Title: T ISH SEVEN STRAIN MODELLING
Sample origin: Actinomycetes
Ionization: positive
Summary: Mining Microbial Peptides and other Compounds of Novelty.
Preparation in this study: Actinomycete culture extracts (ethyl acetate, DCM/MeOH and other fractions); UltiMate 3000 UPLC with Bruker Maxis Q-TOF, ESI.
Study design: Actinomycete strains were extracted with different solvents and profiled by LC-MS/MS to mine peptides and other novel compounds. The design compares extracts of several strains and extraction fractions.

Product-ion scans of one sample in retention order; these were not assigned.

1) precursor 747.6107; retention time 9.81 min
(747.610, 100);(662.597, 1);(312.294, 1);(311.297, 1);(310.281, 1);(309.283, 1);(283.262, 2);(209.018, 10);(195.001, 1);(147.115, 1)

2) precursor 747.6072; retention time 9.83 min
(747.609, 100);(745.490, 1);(689.592, 1);(312.299, 1);(311.289, 2);(309.277, 2);(284.269, 1);(283.264, 1);(209.018, 4);(162.048, 1)

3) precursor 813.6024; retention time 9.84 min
(813.600, 100);(636.584, 3);(361.000, 3);(284.275, 3);(280.258, 7);(228.207, 5);(227.199, 3);(208.132, 3);(185.111, 3);(161.130, 3)

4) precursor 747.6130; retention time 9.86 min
(747.605, 100);(661.577, 1);(551.508, 1);(533.295, 1);(310.282, 1);(310.010, 1);(309.268, 2);(209.017, 2);(176.064, 1);(107.966, 1)

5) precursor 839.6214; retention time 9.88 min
(839.626, 100);(836.670, 3);(310.278, 3);(309.283, 3);(303.237, 6);(283.263, 9);(229.210, 3);(228.202, 4);(227.199, 10);(176.067, 3)

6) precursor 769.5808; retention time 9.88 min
(769.582, 100);(680.477, 2);(322.978, 2);(312.294, 2);(311.290, 4);(310.283, 2);(309.283, 14);(244.993, 2);(227.199, 4);(198.981, 3)

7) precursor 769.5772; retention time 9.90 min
(769.581, 100);(765.620, 2);(311.294, 7);(310.283, 3);(309.279, 10);(239.235, 2);(228.203, 3);(227.199, 5);(149.132, 3);(140.976, 2)

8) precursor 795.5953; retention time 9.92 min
(795.593, 100);(793.634, 3);(792.643, 5);(791.634, 4);(310.278, 4);(309.280, 3);(283.260, 2);(227.201, 4);(164.920, 2);(135.002, 2)

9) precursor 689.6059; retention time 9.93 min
(689.602, 100);(687.463, 2);(591.392, 2);(309.280, 2);(283.253, 2);(272.256, 2);(179.183, 2);(153.095, 2);(149.142, 2);(134.994, 2)

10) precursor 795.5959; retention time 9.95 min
(795.598, 100);(793.641, 7);(792.637, 5);(791.645, 5);(735.445, 2);(363.132, 2);(309.282, 6);(303.236, 4);(283.264, 3);(164.916, 2)

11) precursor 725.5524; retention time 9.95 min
(725.554, 100);(723.600, 6);(722.595, 4);(685.444, 5);(439.343, 3);(311.291, 4);(309.281, 4);(283.262, 3);(240.972, 3);(197.114, 3)

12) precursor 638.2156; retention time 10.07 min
(506.346, 85);(434.146, 83);(344.206, 87);(311.293, 92);(310.316, 88);(309.285, 100);(233.086, 85);(227.193, 86);(193.051, 86);(183.135, 79)

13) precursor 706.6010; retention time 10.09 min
(706.601, 100);(704.586, 30);(703.579, 24);(607.384, 5);(551.341, 5);(495.263, 3);(321.239, 5);(209.118, 5);(161.136, 3);(161.092, 3)

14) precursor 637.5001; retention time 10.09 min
(637.500, 100);(495.267, 3);(323.242, 3);(310.309, 3);(283.260, 2);(223.090, 2);(216.921, 2);(191.109, 3);(158.962, 2);(146.906, 2)

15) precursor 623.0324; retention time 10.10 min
(623.032, 71);(558.020, 14);(541.005, 21);(540.004, 100);(477.989, 42);(475.989, 12);(455.989, 21);(415.971, 26);(393.981, 12);(331.951, 15)

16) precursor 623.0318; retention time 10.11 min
(623.031, 100);(558.011, 25);(541.009, 21);(540.005, 84);(477.990, 31);(475.994, 44);(455.982, 19);(413.979, 24);(393.968, 37);(331.954, 22)

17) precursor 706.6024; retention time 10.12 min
(706.603, 100);(704.707, 4);(704.588, 52);(703.588, 55);(587.493, 4);(551.315, 4);(496.262, 4);(495.267, 7);(142.936, 6);(104.073, 4)

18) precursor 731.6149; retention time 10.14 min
(731.613, 100);(729.573, 6);(677.571, 5);(661.541, 4);(605.532, 4);(310.282, 6);(309.284, 6);(283.266, 4);(273.075, 4);(186.888, 5)

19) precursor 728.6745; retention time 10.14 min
(685.436, 18);(311.306, 19);(310.281, 30);(309.276, 100);(254.997, 21);(222.987, 16);(176.073, 17);(173.041, 18);(164.924, 24);(119.087, 28)

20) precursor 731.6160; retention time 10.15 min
(731.618, 100);(728.571, 4);(677.558, 5);(631.537, 4);(587.510, 5);(283.258, 4);(282.979, 4);(190.904, 4);(176.959, 4);(164.918, 3)

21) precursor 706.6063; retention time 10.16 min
(706.605, 60);(704.589, 76);(704.506, 3);(703.583, 100);(664.499, 3);(608.398, 4);(607.380, 3);(587.508, 3);(551.349, 5);(495.267, 7)

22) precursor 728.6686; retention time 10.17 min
(685.389, 15);(522.032, 16);(424.259, 20);(310.282, 23);(309.366, 15);(309.279, 100);(303.210, 16);(243.895, 19);(213.056, 23);(171.124, 15)

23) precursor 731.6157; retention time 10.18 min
(731.612, 100);(729.579, 8);(728.563, 9);(727.630, 6);(478.437, 4);(425.003, 4);(309.277, 7);(286.992, 4);(197.154, 4);(195.118, 5)

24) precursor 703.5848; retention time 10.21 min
(703.581, 100);(663.476, 4);(663.435, 7);(607.382, 16);(551.331, 16);(551.276, 4);(495.272, 11);(423.405, 7);(309.276, 8);(283.272, 7)

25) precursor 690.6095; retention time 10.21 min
(688.422, 60);(687.451, 91);(686.467, 100);(686.418, 65);(270.256, 44);(197.923, 44);(195.130, 56);(158.963, 49);(157.130, 45);(107.957, 56)

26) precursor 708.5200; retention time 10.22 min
(705.621, 12);(664.480, 22);(663.475, 37);(608.417, 28);(607.414, 72);(552.352, 32);(551.349, 99);(496.288, 32);(495.284, 100);(439.216, 22)

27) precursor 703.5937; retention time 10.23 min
(703.602, 100);(701.559, 5);(663.471, 11);(607.402, 16);(551.341, 24);(495.276, 20);(439.208, 6);(310.290, 5);(309.285, 4);(277.118, 4)

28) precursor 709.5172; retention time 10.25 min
(664.530, 10);(663.487, 30);(608.433, 30);(607.427, 62);(552.363, 30);(551.361, 71);(496.294, 45);(496.238, 10);(495.290, 100);(439.230, 19)

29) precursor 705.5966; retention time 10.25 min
(703.673, 100);(703.596, 47);(703.511, 52);(663.528, 49);(607.497, 91);(607.442, 45);(551.423, 86);(551.397, 90);(495.342, 89);(495.277, 47)

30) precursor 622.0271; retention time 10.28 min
(558.041, 23);(541.034, 18);(540.029, 100);(478.011, 45);(476.018, 22);(457.004, 16);(456.008, 13);(414.004, 21);(393.987, 36);(331.969, 19)

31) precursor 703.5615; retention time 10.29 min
(701.491, 95);(700.675, 54);(663.483, 60);(655.452, 54);(581.472, 57);(450.370, 59);(309.288, 100);(290.972, 57);(276.043, 54);(176.065, 92)

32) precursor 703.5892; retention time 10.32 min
(701.394, 49);(555.274, 67);(340.264, 48);(309.269, 98);(284.261, 70);(283.254, 71);(202.989, 46);(181.089, 51);(167.061, 55);(109.101, 100)

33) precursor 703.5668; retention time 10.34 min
(703.567, 100);(701.603, 4);(701.497, 6);(635.528, 5);(445.898, 4);(309.267, 7);(283.256, 5);(271.920, 5);(254.881, 5);(227.194, 4)

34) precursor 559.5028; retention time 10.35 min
(557.431, 100);(424.221, 93);(325.165, 79);(297.263, 72);(281.344, 79);(259.058, 75);(236.084, 62);(211.094, 63);(181.058, 93);(177.096, 67)

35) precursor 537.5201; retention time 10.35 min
(299.349, 7);(299.302, 14);(284.292, 10);(283.291, 33);(283.254, 19);(282.283, 80);(282.256, 100);(281.341, 6);(281.298, 12);(281.266, 11)

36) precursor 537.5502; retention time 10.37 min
(426.797, 1);(310.300, 2);(300.302, 4);(299.297, 11);(284.277, 3);(283.274, 13);(282.271, 100);(281.287, 12);(281.237, 2);(254.239, 3)

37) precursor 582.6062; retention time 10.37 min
(537.521, 5);(300.298, 5);(299.373, 5);(299.301, 26);(284.290, 4);(283.282, 23);(282.350, 11);(282.277, 100);(281.331, 4);(281.292, 15)

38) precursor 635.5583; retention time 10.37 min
(633.538, 68);(633.494, 88);(524.371, 71);(379.232, 83);(310.264, 77);(278.187, 74);(276.239, 69);(230.162, 74);(189.173, 70);(158.934, 100)

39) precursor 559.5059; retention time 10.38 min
(559.507, 100);(557.287, 1);(476.983, 1);(472.258, 1);(429.310, 1);(426.975, 1);(383.813, 1);(290.830, 1);(159.006, 1);(96.107, 1)

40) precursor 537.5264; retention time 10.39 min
(336.841, 3);(300.282, 3);(299.322, 14);(299.289, 14);(284.256, 4);(283.293, 22);(282.278, 100);(281.326, 9);(281.301, 11);(281.274, 12)

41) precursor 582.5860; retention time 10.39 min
(300.303, 9);(299.357, 14);(299.299, 39);(283.329, 13);(283.280, 16);(282.319, 42);(282.272, 100);(282.211, 12);(281.344, 12);(281.289, 25)

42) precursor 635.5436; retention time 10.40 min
(633.568, 100);(633.454, 69);(633.304, 44);(454.264, 46);(398.997, 51);(379.288, 79);(309.352, 61);(284.282, 51);(175.024, 47);(158.960, 66)

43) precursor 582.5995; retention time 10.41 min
(538.529, 2);(537.588, 2);(537.528, 4);(300.307, 8);(299.305, 32);(284.285, 3);(283.281, 17);(282.280, 100);(281.297, 22);(254.272, 2)

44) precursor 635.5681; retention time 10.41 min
(633.610, 63);(633.512, 100);(360.426, 66);(307.181, 74);(275.169, 66);(196.995, 68);(140.071, 76);(135.113, 93);(135.072, 68);(132.981, 83)

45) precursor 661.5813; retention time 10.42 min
(661.584, 100);(659.486, 10);(493.356, 8);(478.869, 8);(439.196, 11);(345.218, 8);(311.274, 11);(283.279, 9);(271.103, 8);(268.127, 9)

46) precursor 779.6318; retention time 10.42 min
(747.631, 64);(721.997, 66);(559.471, 78);(456.948, 73);(347.123, 64);(225.030, 64);(223.012, 73);(188.089, 64);(186.988, 68);(114.129, 100)

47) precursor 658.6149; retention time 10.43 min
(655.667, 43);(593.493, 36);(589.466, 96);(377.265, 38);(323.144, 36);(311.291, 58);(310.285, 47);(309.271, 84);(283.264, 100);(259.952, 39)

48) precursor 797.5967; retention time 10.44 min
(797.599, 100);(639.358, 8);(410.859, 7);(301.123, 7);(283.284, 7);(270.016, 10);(256.223, 10);(255.238, 12);(200.936, 7);(164.024, 7)

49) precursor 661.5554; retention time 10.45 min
(465.349, 81);(451.153, 71);(444.227, 72);(393.038, 76);(321.126, 72);(294.080, 70);(285.263, 78);(283.266, 100);(258.940, 70);(209.986, 95)

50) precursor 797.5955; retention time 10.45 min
(311.291, 54);(284.258, 64);(283.255, 100);(277.204, 64);(256.242, 66);(213.058, 52);(176.093, 58);(176.055, 62);(142.906, 55);(137.066, 63)

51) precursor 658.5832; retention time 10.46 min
(591.445, 12);(589.456, 10);(319.209, 11);(311.279, 14);(309.283, 15);(283.261, 100);(251.993, 12);(181.116, 14);(167.072, 10);(106.962, 12)

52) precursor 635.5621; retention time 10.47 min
(633.534, 100);(401.017, 21);(381.072, 12);(380.287, 13);(379.275, 27);(310.319, 20);(310.280, 12);(243.895, 12);(232.975, 14);(176.044, 13)

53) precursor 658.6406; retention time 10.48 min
(592.368, 14);(437.272, 13);(310.287, 24);(309.266, 31);(285.272, 21);(284.277, 31);(284.246, 18);(283.271, 100);(200.040, 13);(107.973, 13)

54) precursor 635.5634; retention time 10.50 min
(635.569, 100);(633.545, 23);(401.008, 3);(319.001, 2);(309.359, 3);(309.311, 2);(309.284, 3);(261.233, 3);(176.003, 2);(162.071, 2)

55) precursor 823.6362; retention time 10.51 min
(821.711, 85);(821.661, 100);(821.554, 26);(579.442, 29);(345.937, 26);(345.133, 27);(309.283, 23);(284.265, 42);(283.257, 27);(256.286, 23)

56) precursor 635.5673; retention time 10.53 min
(635.571, 100);(633.563, 61);(633.507, 25);(346.141, 6);(307.115, 7);(290.959, 6);(262.998, 7);(176.074, 6);(142.936, 9);(129.989, 6)

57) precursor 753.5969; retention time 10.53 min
(753.600, 100);(686.993, 2);(497.407, 2);(381.061, 3);(367.212, 2);(362.145, 2);(283.264, 4);(239.092, 2);(218.051, 3);(178.006, 2)

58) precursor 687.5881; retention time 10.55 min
(687.586, 100);(685.447, 10);(533.063, 5);(357.046, 4);(301.155, 5);(271.205, 6);(267.124, 5);(215.033, 5);(183.049, 5);(109.101, 5)

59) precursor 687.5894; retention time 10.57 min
(687.589, 100);(685.450, 5);(626.276, 5);(619.556, 4);(293.141, 4);(277.105, 4);(247.084, 4);(226.952, 4);(172.915, 4);(148.035, 5)

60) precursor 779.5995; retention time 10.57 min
(779.596, 100);(777.652, 4);(777.531, 3);(759.042, 4);(584.512, 3);(337.311, 4);(309.273, 6);(261.071, 4);(240.989, 3);(184.895, 4)

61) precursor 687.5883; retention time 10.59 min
(687.594, 100);(685.450, 5);(685.394, 4);(520.260, 4);(310.282, 8);(309.276, 5);(188.980, 4);(176.063, 4);(162.049, 4);(133.019, 5)

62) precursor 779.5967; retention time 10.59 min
(779.600, 100);(503.272, 3);(489.397, 4);(463.349, 3);(344.295, 3);(315.079, 3);(310.287, 3);(224.066, 3);(216.921, 3);(213.011, 3)

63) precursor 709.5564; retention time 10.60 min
(709.556, 100);(551.368, 2);(551.320, 3);(523.480, 2);(495.265, 3);(309.277, 2);(263.125, 2);(257.231, 2);(172.984, 2);(162.058, 2)

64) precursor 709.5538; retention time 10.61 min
(709.562, 100);(663.474, 2);(607.392, 2);(553.315, 2);(552.319, 1);(551.330, 2);(496.285, 2);(495.272, 8);(451.009, 2);(439.207, 2)

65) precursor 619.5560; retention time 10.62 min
(619.562, 100);(558.031, 36);(540.005, 92);(477.994, 23);(455.993, 32);(415.974, 22);(393.976, 25);(352.940, 22);(331.948, 30);(289.943, 23)

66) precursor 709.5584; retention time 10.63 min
(663.436, 60);(607.405, 52);(552.357, 46);(551.324, 45);(496.254, 43);(495.259, 100);(440.219, 49);(391.057, 46);(309.161, 39);(177.111, 41)

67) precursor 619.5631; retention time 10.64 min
(619.558, 100);(541.004, 17);(540.009, 60);(477.985, 28);(455.995, 21);(455.969, 12);(393.973, 13);(329.961, 15);(247.935, 15);(204.973, 17)

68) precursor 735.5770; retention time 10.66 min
(735.569, 100);(732.615, 2);(589.528, 2);(479.337, 2);(337.245, 3);(223.079, 2);(198.981, 2);(160.959, 2);(156.948, 2);(142.938, 3)

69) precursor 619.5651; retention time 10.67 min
(619.562, 100);(557.995, 18);(539.998, 60);(477.986, 28);(475.995, 15);(455.995, 22);(413.964, 22);(393.963, 24);(351.954, 14);(250.247, 11)

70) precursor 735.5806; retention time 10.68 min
(735.584, 100);(598.501, 3);(477.014, 3);(401.257, 3);(292.251, 3);(255.066, 3);(208.887, 3);(142.937, 10);(136.118, 3);(118.967, 4)

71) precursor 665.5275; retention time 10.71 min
(665.525, 100);(663.570, 8);(662.572, 17);(661.572, 2);(623.025, 3);(622.016, 4);(381.008, 2);(255.220, 2);(233.070, 3);(226.950, 3)

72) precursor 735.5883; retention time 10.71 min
(735.593, 100);(733.581, 7);(732.601, 6);(540.345, 4);(473.358, 4);(410.961, 4);(363.127, 5);(325.775, 5);(275.080, 5);(158.974, 4)

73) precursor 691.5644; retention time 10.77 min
(689.647, 35);(689.558, 45);(688.658, 38);(688.584, 100);(688.490, 22);(687.586, 44);(284.794, 23);(237.188, 23);(198.033, 23);(184.892, 23)

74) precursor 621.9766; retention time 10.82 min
(620.475, 35);(619.570, 100);(558.029, 60);(540.076, 40);(540.035, 71);(539.942, 64);(477.917, 32);(456.020, 37);(394.001, 34);(331.970, 41)

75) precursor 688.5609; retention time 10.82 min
(685.444, 75);(514.971, 80);(363.130, 69);(311.277, 76);(255.236, 94);(225.044, 100);(191.173, 66);(190.976, 85);(176.069, 76);(133.086, 78)

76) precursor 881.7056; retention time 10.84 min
(837.556, 100);(644.978, 78);(641.934, 74);(622.962, 76);(561.323, 96);(353.806, 97);(313.281, 95);(312.316, 80);(242.967, 82);(142.934, 76)

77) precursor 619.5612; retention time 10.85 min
(619.558, 86);(558.033, 21);(558.000, 22);(540.005, 100);(477.978, 28);(475.969, 28);(455.984, 27);(413.966, 20);(393.957, 19);(351.960, 23)

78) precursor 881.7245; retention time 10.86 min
(881.717, 100);(313.308, 7);(312.298, 10);(311.297, 16);(291.031, 6);(283.251, 9);(267.086, 5);(252.989, 5);(193.115, 7);(134.022, 6)

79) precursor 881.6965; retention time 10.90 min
(878.795, 32);(747.028, 24);(356.355, 27);(323.010, 24);(312.316, 60);(311.298, 100);(278.167, 27);(233.195, 27);(196.140, 23);(189.169, 36)

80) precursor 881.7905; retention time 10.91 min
(713.382, 46);(586.517, 40);(517.417, 41);(313.308, 49);(312.309, 100);(311.297, 91);(237.155, 37);(235.148, 32);(229.142, 32);(146.917, 40)

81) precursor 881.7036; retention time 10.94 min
(881.700, 100);(483.040, 1);(341.334, 2);(317.018, 1);(312.313, 2);(311.294, 3);(243.120, 1);(175.031, 1);(133.973, 2);(118.969, 2)

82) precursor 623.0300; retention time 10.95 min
(623.026, 58);(558.008, 28);(540.002, 100);(477.982, 27);(475.990, 21);(455.989, 17);(393.974, 14);(351.966, 19);(331.951, 37);(269.935, 12)

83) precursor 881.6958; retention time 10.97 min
(843.124, 35);(770.536, 35);(493.961, 44);(366.006, 37);(311.336, 100);(259.093, 46);(257.107, 38);(256.161, 36);(249.958, 42);(148.961, 48)

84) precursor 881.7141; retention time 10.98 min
(881.704, 100);(751.550, 4);(633.515, 4);(627.554, 4);(469.005, 4);(312.303, 5);(285.997, 4);(285.118, 5);(233.186, 5);(175.036, 4)

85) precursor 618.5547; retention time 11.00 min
(616.434, 34);(615.576, 30);(557.996, 31);(540.069, 51);(540.014, 100);(331.955, 30);(292.881, 30);(291.916, 33);(270.914, 30);(200.984, 31)

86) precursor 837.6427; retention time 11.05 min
(766.607, 64);(488.946, 69);(473.197, 62);(313.303, 63);(312.283, 60);(311.272, 59);(296.141, 100);(257.997, 68);(250.989, 81);(115.952, 73)

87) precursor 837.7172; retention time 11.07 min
(559.527, 35);(550.495, 33);(512.927, 32);(312.286, 100);(305.839, 30);(283.256, 85);(240.021, 29);(224.949, 41);(193.102, 29);(179.154, 29)

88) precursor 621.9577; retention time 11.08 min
(618.532, 61);(557.990, 32);(557.958, 38);(540.001, 100);(539.923, 31);(477.967, 77);(457.960, 31);(455.970, 35);(393.936, 50);(184.997, 35)

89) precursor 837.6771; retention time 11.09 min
(837.673, 100);(473.310, 1);(351.030, 1);(312.299, 3);(311.293, 5);(285.130, 1);(240.976, 1);(240.221, 1);(182.897, 1);(158.970, 1)

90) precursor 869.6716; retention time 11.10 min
(869.671, 100);(837.627, 3);(767.411, 2);(636.004, 3);(396.988, 2);(394.166, 2);(284.274, 9);(284.246, 3);(283.264, 8);(210.117, 3)

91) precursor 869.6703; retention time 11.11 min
(869.674, 100);(866.678, 1);(374.261, 1);(285.812, 1);(285.274, 3);(284.269, 4);(283.267, 9);(259.985, 1);(241.082, 1);(148.971, 1)

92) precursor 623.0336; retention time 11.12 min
(623.033, 91);(558.013, 23);(540.010, 100);(539.942, 19);(478.000, 82);(475.997, 29);(455.982, 34);(413.977, 27);(393.973, 33);(246.921, 19)

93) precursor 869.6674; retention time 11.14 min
(869.672, 100);(865.675, 3);(663.423, 3);(427.277, 4);(350.969, 3);(347.314, 3);(284.265, 11);(283.264, 12);(273.124, 3);(189.049, 3)

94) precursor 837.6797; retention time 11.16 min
(837.677, 100);(312.300, 1);(311.294, 1);(283.258, 1)

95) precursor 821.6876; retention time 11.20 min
(821.690, 20);(566.454, 1);(312.299, 2);(285.271, 5);(284.267, 18);(283.265, 100);(255.234, 2);(255.213, 1);(237.123, 1);(123.127, 2)

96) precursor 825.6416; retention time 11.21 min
(825.644, 100);(823.695, 2);(822.679, 2);(821.693, 3);(285.280, 1);(284.264, 2);(283.266, 3)

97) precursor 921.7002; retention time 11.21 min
(921.698, 100);(649.449, 2);(387.021, 2);(318.074, 3);(311.291, 3);(310.282, 8);(309.276, 10);(226.965, 2);(123.114, 2);(111.115, 2)

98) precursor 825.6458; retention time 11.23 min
(825.645, 100);(823.747, 2);(823.688, 3);(822.701, 3);(821.682, 4);(285.309, 1);(284.267, 2);(283.301, 1);(283.254, 2);(226.950, 1)

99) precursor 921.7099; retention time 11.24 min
(918.748, 45);(803.386, 58);(413.339, 41);(406.858, 46);(340.236, 46);(309.317, 73);(309.276, 100);(309.254, 70);(283.254, 53);(129.087, 43)

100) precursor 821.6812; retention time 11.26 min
(821.689, 100);(590.963, 9);(483.342, 8);(311.288, 29);(284.309, 7);(284.270, 30);(283.265, 92);(239.101, 8);(233.171, 8);(158.969, 8)
